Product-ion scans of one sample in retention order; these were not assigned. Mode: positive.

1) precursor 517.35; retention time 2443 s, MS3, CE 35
Abundant, >50%	313.1542
Less abundant, 15-50%	242.1228, 285.1896, 430.1018, 499.3896
Low abundance, <15%	185.1366, 188.0082, 205.0677, 224.2663, 277.1066, 295.1597, 331.1254, 333.1330, 383.8082, 402.2544, 412.2482, 420.1924, 455.2388, 471.4694, 481.4689

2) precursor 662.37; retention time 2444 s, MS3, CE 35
Abundant, >50%	644.3079
Less abundant, 15-50%	428.3350, 555.3104, 573.2130
Low abundance, <15%	213.3668, 382.0531, 386.8815, 403.9276, 410.2665, 463.2087, 478.1390, 481.1211, 545.4330, 547.2558, 565.1171, 591.5937, 617.2607, 626.2972, 634.3907, 657.0554

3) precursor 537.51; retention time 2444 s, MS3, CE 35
Abundant, >50%	528.5123
Less abundant, 15-50%	227.0186, 340.2203, 420.7464, 421.3721, 425.8990, 468.1760, 519.4660
Low abundance, <15%	199.0835, 206.9761, 215.1758, 228.0791, 308.0292, 343.3745, 357.6149, 367.9150, 382.4024, 384.0403, 395.1116, 400.3594, 402.8713, 422.3745, 424.7030, 438.5577, 450.2350, 457.3942, 461.9811, 462.6780, 469.4216, 471.9522, 490.7076, 505.4691, 515.9321, 525.1022, 526.4452, 529.4264

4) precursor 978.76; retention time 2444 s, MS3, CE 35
Abundant, >50%	960.4714, 961.0874
Less abundant, 15-50%	684.4532, 766.8807
Low abundance, <15%	423.2255, 431.1432, 507.3817, 511.4462, 553.4239, 607.1855, 680.3955, 735.6824, 737.6055, 748.1073, 751.8660, 758.4732, 793.4050, 837.8912, 865.6871, 934.4258, 950.3262

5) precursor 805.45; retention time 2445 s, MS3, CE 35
Abundant, >50%	480.4481, 530.0563, 579.1569, 657.9794
Less abundant, 15-50%	227.1676, 413.4235, 444.8406, 445.4661, 473.4271, 512.2842, 575.6397, 675.9610, 787.5764
Low abundance, <15%	244.1159, 333.4459, 577.5966, 658.6487, 740.8576

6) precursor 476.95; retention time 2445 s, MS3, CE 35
Abundant, >50%	403.3950
Low abundance, <15%	245.4139, 246.3084, 259.2377, 276.0143, 326.2249, 327.0013, 333.2138, 334.1209, 374.0434, 404.0977, 431.2766, 432.3702, 460.2829, 467.9827

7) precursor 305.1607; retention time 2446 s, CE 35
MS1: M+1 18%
Abundant, >50%	111.9510

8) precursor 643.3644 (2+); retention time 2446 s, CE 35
Abundant, >50%	537.4285
Low abundance, <15%	421.1763, 528.4407, 540.3322, 552.2858, 568.8414, 606.4493, 611.3792, 625.3505, 627.0528, 630.9402, 634.3492, 635.0389, 680.3892, 684.3975, 708.5032, 731.3134, 800.3594, 847.7881, 865.3889, 978.6648, 1073.5012, 1079.6221, 1080.5719

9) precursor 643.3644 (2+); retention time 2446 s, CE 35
Abundant, >50%	537.5535
Low abundance, <15%	540.5373, 552.3056, 568.9313, 596.3904, 606.3673, 625.5268, 633.1808, 634.4086, 635.0798, 680.3506, 731.2371, 734.4017, 847.4693, 865.4216, 978.5982, 979.4938, 1073.5853, 1074.5796, 1079.5509, 1080.7417, 1136.7126

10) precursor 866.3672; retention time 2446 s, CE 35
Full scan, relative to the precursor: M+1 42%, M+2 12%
Abundant, >50%	517.2676, 662.3087
Less abundant, 15-50%	644.2471, 680.3569, 848.2599
Low abundance, <15%	285.1823, 313.0982, 428.4724, 476.5841, 478.0193, 555.3943, 573.1852, 591.3841, 626.1634, 634.4347, 667.2628, 715.3506, 750.0967, 755.1020, 767.2101, 783.8578, 784.6657, 787.4721, 801.8677, 804.2535, 809.1739, 810.3227, 814.3611, 816.1894, 820.6240, 828.8046, 830.5385, 839.3342, 843.8532, 844.7427, 849.9388

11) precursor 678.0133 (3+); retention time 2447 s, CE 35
Abundant, >50%	644.2549, 650.1821, 660.1920, 666.1769, 804.9200, 884.6267, 893.6799, 1966.5944
Less abundant, 15-50%	590.2300, 596.1262, 606.2180, 640.5547, 783.0391, 849.1223, 857.9774, 1992.6681
Low abundance, <15%	247.1003, 318.1169, 624.2756, 626.7719, 654.0582, 733.0196, 734.8965, 749.9240, 750.6315, 770.7145, 785.5273, 840.0992, 852.9167, 858.6546, 875.3295, 876.0471, 1879.3265, 1946.7291, 1985.6127, 1996.2673

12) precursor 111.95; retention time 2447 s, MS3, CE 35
Abundant, >50%	69.7397
Low abundance, <15%	91.4577

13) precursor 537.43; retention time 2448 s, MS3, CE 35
Abundant, >50%	199.2001, 227.1065, 468.2784
Less abundant, 15-50%	159.1626, 207.1335, 225.1649, 308.3261, 317.9470, 340.2291, 420.3102, 440.1793, 450.3145, 453.9944, 462.9075, 471.8446, 490.2905, 519.7222, 528.3541, 529.0191
Low abundance, <15%	242.2003, 269.9631, 337.9117, 341.0822, 357.1330, 380.8169, 394.8781, 400.5894, 402.8011, 403.4954, 423.0651, 427.3890, 454.9182, 457.3467, 508.4990, 522.3475, 525.6348

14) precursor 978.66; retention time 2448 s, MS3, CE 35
Abundant, >50%	960.5977
Less abundant, 15-50%	735.5450, 766.3117, 862.6457, 869.8340, 961.8296
Low abundance, <15%	427.2584, 540.5422, 622.3525, 636.2834, 639.4841, 653.3483, 680.1370, 694.5812, 748.7342, 749.6114, 752.7934, 769.7441, 817.6218, 825.0604, 844.1769, 861.6802, 865.6846, 916.6428, 933.7278, 950.5472

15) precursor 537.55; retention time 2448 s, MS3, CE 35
Abundant, >50%	226.9413, 327.1627, 400.4933, 468.2392, 528.4089
Less abundant, 15-50%	199.0210, 215.0469, 308.3020, 340.3137, 353.1871, 401.4233, 402.9515, 411.5684, 420.7416, 426.2423, 434.4964, 439.1550, 440.4250, 454.4033, 470.7113, 471.8254, 519.5226, 530.0415
Low abundance, <15%	253.0864, 322.4888, 374.8587, 375.8420, 412.2860, 415.8469, 427.3161, 435.1158, 451.6772, 469.1946, 515.2272, 525.6040, 532.3658

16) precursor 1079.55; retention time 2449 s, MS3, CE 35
Abundant, >50%	867.6329, 1061.7446
Less abundant, 15-50%	592.0100, 623.6666, 641.5844, 849.4641, 853.2655, 966.8246, 1062.8794
Low abundance, <15%	469.9007, 534.0741, 609.9823, 635.8741, 650.8232, 653.6819, 709.5671, 722.5435, 740.8348, 784.6098, 835.7852, 838.5145, 1016.4142

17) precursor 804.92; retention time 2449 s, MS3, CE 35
Abundant, >50%	759.0453
Less abundant, 15-50%	678.4051, 725.4473, 735.1694, 754.3483, 778.2128, 783.0802
Low abundance, <15%	330.2623, 339.0317, 368.2165, 391.1531, 419.2378, 459.2617, 526.9461, 547.5853, 565.2669, 565.9711, 579.0204, 619.4921, 623.4721, 630.2589, 633.8637, 642.7392, 657.3846, 658.4675, 667.2480, 676.3496, 683.0850, 701.7866, 739.2162, 762.5368, 766.4022, 772.6619, 790.1220, 791.6228, 792.2336

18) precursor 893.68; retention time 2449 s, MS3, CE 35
Abundant, >50%	785.7697
Less abundant, 15-50%	770.4922, 875.3912
Low abundance, <15%	704.4409, 771.1010, 772.1884, 774.6241, 795.5180, 803.3132, 842.6909, 857.5009, 876.0491

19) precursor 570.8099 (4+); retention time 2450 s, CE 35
Abundant, >50%	706.6877
Less abundant, 15-50%	426.3580, 652.2715
Low abundance, <15%	227.9846, 327.2089, 376.7784, 435.1116, 471.5085, 504.5535, 538.4440, 553.1042, 559.5152, 562.2015, 619.8498, 646.3370, 669.2812, 679.2376, 685.1973, 752.1662, 753.0461, 755.9295, 766.4343, 770.3926, 806.6456, 869.2707, 879.5414, 1653.0094, 1929.2219, 1940.3988, 1950.4657, 1952.3578, 1967.6974, 1991.0765, 1995.0247, 1997.6366

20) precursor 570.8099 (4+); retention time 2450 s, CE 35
Abundant, >50%	706.7088
Less abundant, 15-50%	426.2979, 471.5394, 652.3258
Low abundance, <15%	327.2041, 376.6396, 412.4199, 427.2256, 435.2036, 538.2501, 646.3679, 669.2737, 679.4368, 685.3686, 707.6428, 752.3734, 753.3011, 756.2374, 770.4227, 806.6688, 869.5132, 1931.9534, 1965.1282, 1967.4877, 1970.8678, 1982.5006, 1998.8219

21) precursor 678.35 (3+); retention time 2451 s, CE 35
Abundant, >50%	650.3954, 660.1262, 666.2077, 804.9029, 858.2344, 884.6390, 893.4431, 894.0911
Less abundant, 15-50%	590.1921, 595.9890, 606.2281, 626.8216, 640.6494, 644.1964, 654.1846, 750.0980, 783.3431, 785.6059, 849.2220, 1869.5529, 1948.4506, 1999.7020
Low abundance, <15%	318.0796, 572.6479, 596.6196, 618.0981, 623.7525, 624.6332, 735.1457, 770.5399, 771.2459, 840.2150, 875.3922, 1939.3021, 1977.3429, 1981.4286

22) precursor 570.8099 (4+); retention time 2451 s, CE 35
Abundant, >50%	706.6891
Less abundant, 15-50%	426.3790, 471.5222, 652.4585
Low abundance, <15%	228.0166, 327.1989, 376.8367, 427.3932, 435.3231, 472.2814, 504.7063, 538.3073, 561.9835, 646.1105, 646.7411, 669.4243, 679.4081, 685.4402, 707.6413, 752.3465, 753.3196, 756.0766, 770.2908, 806.7565, 869.3342, 1973.0851, 1975.2418

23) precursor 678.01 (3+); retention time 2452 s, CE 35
Abundant, >50%	650.1021, 666.1870, 804.9164, 893.5823
Less abundant, 15-50%	590.0669, 596.1615, 606.1998, 640.5430, 644.0413, 660.1873, 735.1575, 750.0809, 783.0873, 785.7057, 849.1843, 857.9727, 875.4915, 884.5140, 1978.9305, 1982.1472, 1991.3207
Low abundance, <15%	626.7944, 654.1931, 656.2090, 658.0773, 661.0793, 665.5793, 809.2574, 831.0995, 839.8324, 1879.5438, 1900.0701, 1916.9449, 1939.0896, 1963.6632, 1977.5314

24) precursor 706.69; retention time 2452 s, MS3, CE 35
Abundant, >50%	697.5123
Less abundant, 15-50%	594.1973, 642.5114, 688.7416, 689.5152
Low abundance, <15%	297.2289, 298.4803, 330.2280, 348.3984, 408.4632, 410.3881, 458.4456, 476.4851, 493.9351, 533.5678, 539.3770, 540.3401, 559.2921, 595.4410, 605.4031, 613.4167, 633.3726, 634.0650, 641.0287, 643.4279, 649.4336, 652.2984, 663.1005, 686.3266, 699.8250

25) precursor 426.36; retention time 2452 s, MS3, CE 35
Abundant, >50%	327.1815, 376.7827, 412.3588
Less abundant, 15-50%	332.9575, 417.9627
Low abundance, <15%	171.1151, 211.2495, 227.8130, 229.4061, 380.6377, 403.7970, 413.5815

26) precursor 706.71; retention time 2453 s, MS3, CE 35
Abundant, >50%	697.6887
Less abundant, 15-50%	594.0825, 642.3276, 688.8426
Low abundance, <15%	226.0573, 297.0806, 348.2970, 382.3873, 410.3089, 450.1360, 458.2952, 476.5245, 522.4619, 532.9839, 539.3571, 540.7125, 585.2512, 595.0577, 613.4824, 625.4885, 633.6740, 634.6567, 635.5054, 643.1491, 649.1772, 652.4802, 653.3239, 658.1016, 663.1576, 689.8125, 698.6325

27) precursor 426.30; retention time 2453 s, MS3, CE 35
Abundant, >50%	376.8096, 412.4676
Less abundant, 15-50%	327.0741, 417.4522
Low abundance, <15%	120.0171, 228.1835, 256.1652, 311.0941, 332.9853, 338.9193, 343.0927, 350.3817, 353.3265, 356.4601, 377.5715, 378.9397, 408.4620, 418.5455

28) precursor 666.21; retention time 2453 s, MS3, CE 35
Abundant, >50%	650.1711, 654.5521
Less abundant, 15-50%	512.8152, 600.4427, 632.1937, 634.1232, 638.0207, 642.2243, 648.0564
Low abundance, <15%	247.0348, 278.8622, 343.2327, 407.9437, 426.4872, 444.3204, 524.3508, 558.7310, 594.4750, 596.5885, 609.4984, 616.4124, 622.4581, 633.1154, 639.1384, 657.2426

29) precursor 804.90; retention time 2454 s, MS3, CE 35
Abundant, >50%	717.8373, 758.5796, 783.3007
Less abundant, 15-50%	735.6305, 772.9379, 778.1018, 791.7978
Low abundance, <15%	365.6965, 478.3884, 595.1185, 612.4797, 676.2068, 760.1651, 768.4695, 771.7232

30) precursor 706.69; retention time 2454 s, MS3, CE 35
Abundant, >50%	642.6227, 697.6180
Less abundant, 15-50%	633.6866, 688.8661
Low abundance, <15%	226.1097, 261.0717, 297.1821, 348.2967, 382.1989, 410.2070, 458.2733, 476.3262, 485.5152, 493.5449, 511.4301, 521.2554, 539.4760, 593.8961, 594.6049, 596.3129, 605.1927, 613.4650, 614.4088, 624.9240, 640.2227, 643.3530, 649.3270, 650.0706, 652.3975, 653.6680, 657.9911, 658.6140, 663.2524, 680.8207, 689.6974, 698.6097

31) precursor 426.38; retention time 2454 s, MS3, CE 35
Abundant, >50%	377.0764, 412.1613
Less abundant, 15-50%	327.1251
Low abundance, <15%	183.2039, 228.0336, 343.0641, 367.8507, 378.3643, 404.1798, 413.1346

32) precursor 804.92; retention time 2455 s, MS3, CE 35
Abundant, >50%	623.1788, 726.7043, 783.2462
Less abundant, 15-50%	578.2595, 678.2144, 719.8790, 735.0270, 795.4301
Low abundance, <15%	217.0647, 252.2709, 267.9411, 432.4272, 675.6407, 770.5446

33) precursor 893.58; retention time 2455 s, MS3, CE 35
Abundant, >50%	770.4675, 785.5310, 875.5053
Less abundant, 15-50%	776.5612, 866.4645
Low abundance, <15%	668.8057, 719.5715, 731.4666, 737.7641, 754.4416, 764.8032, 818.4235, 824.6212, 842.5370, 857.9993, 874.8018, 885.1454

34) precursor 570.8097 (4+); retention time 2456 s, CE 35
Abundant, >50%	426.4061, 706.4935, 707.1105
Less abundant, 15-50%	471.5159, 646.3327, 652.3294, 679.4920, 685.3690, 806.7264
Low abundance, <15%	228.1497, 327.0549, 376.7043, 385.8207, 435.4282, 472.2881, 538.3610, 554.3009, 559.3406, 561.5411, 562.3167, 669.4131, 670.4915, 752.2717, 753.4217, 756.2863, 770.3171, 869.4184, 1931.4930, 1939.0399, 1950.7560, 1952.6173, 1959.1028, 1979.9713, 1980.7267, 1986.0734, 1987.6942

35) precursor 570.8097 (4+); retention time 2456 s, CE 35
Abundant, >50%	706.6678
Less abundant, 15-50%	426.1871, 471.4974, 1999.3070
Low abundance, <15%	376.7034, 412.4536, 426.9603, 504.4912, 538.0876, 546.4071, 554.7739, 556.2275, 646.3788, 652.3287, 679.2652, 680.0207, 685.2715, 710.2950, 752.2729, 756.1406, 770.3806, 806.6535, 869.3782, 1688.9979, 1841.2928, 1895.8513, 1901.9935, 1955.2053, 1962.8336, 1969.2079, 1970.6179, 1974.1868, 1975.0715, 1995.5721, 1996.3075

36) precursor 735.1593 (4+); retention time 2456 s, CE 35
Abundant, >50%	1921.2692, 1982.4733
Less abundant, 15-50%	665.8682, 702.5970, 721.5084, 887.4438, 891.4321, 1865.8221, 1918.0394, 1937.6941, 1947.2125, 1959.5612, 1986.0162, 1996.0536, 1999.8541
Low abundance, <15%	654.1740, 668.5646, 697.8408, 713.3427, 717.1478, 767.7198, 842.3823, 856.4505, 936.5906, 942.9383, 954.1230, 998.8582, 1848.2137, 1869.5066, 1894.3542, 1924.7101, 1968.3795, 1974.5955, 1991.2169, 1991.9177, 1993.5692

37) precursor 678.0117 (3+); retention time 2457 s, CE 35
Abundant, >50%	858.1558, 893.5242
Less abundant, 15-50%	590.1368, 596.1285, 606.1266, 644.0175, 650.0909, 660.0841, 666.1735, 749.9002, 770.5806, 785.6310, 804.8927, 839.9280, 849.1227, 875.4335, 884.7812, 894.2061, 1981.7340, 1989.0554
Low abundance, <15%	246.9415, 318.0832, 644.7225, 659.3622, 665.2043, 668.8215, 741.6402, 782.7430, 852.1622, 866.8313, 1902.4480, 1942.9298, 1951.4996, 1955.3676, 1967.6917, 1996.3170

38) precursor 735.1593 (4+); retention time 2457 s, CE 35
Abundant, >50%	1965.6722, 1977.6586, 1978.2867
Less abundant, 15-50%	1990.0140, 1996.1493
Low abundance, <15%	649.5831, 717.3785, 720.3293, 724.2667, 884.0939, 1089.4106, 1857.1267, 1880.5383, 1923.9104, 1947.7551, 1949.5227, 1950.5941, 1953.0292, 1957.1068, 1959.1282, 1979.8427, 1982.6351, 1996.8771, 1998.8693

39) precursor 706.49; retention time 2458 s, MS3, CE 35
Abundant, >50%	642.6156, 697.7589
Less abundant, 15-50%	613.4986, 654.0889, 688.9730, 689.6401
Low abundance, <15%	226.1907, 297.3390, 341.1896, 348.3499, 410.2269, 458.4275, 476.3799, 511.3069, 521.3467, 527.3796, 539.4334, 540.4558, 576.4791, 584.6799, 594.3269, 605.2593, 624.1312, 625.5501, 633.5162, 640.1475, 649.4464, 650.0809, 652.3522, 663.1985, 663.8813, 667.5456, 668.1874, 670.3959, 675.6880, 680.0184

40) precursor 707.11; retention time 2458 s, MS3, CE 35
Abundant, >50%	697.6819
Less abundant, 15-50%	642.8068, 688.5094, 689.1765, 689.9005
Low abundance, <15%	297.3914, 348.2442, 363.4038, 408.0934, 410.4124, 436.8164, 476.4965, 509.8307, 521.2142, 539.3203, 540.4348, 569.7772, 574.2438, 594.7043, 613.4592, 614.6024, 624.9360, 632.4099, 633.5176, 634.5247, 640.6697, 641.6840, 644.6146, 649.7203, 653.8662, 658.6140, 663.0210, 679.8651, 680.7308, 686.3733, 698.5526

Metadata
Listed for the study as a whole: food metagenome, blank sample
Mass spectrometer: LTQ-FT (Thermo Fisher Scientific)
This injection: organism: food metagenome; food: Bread
Study: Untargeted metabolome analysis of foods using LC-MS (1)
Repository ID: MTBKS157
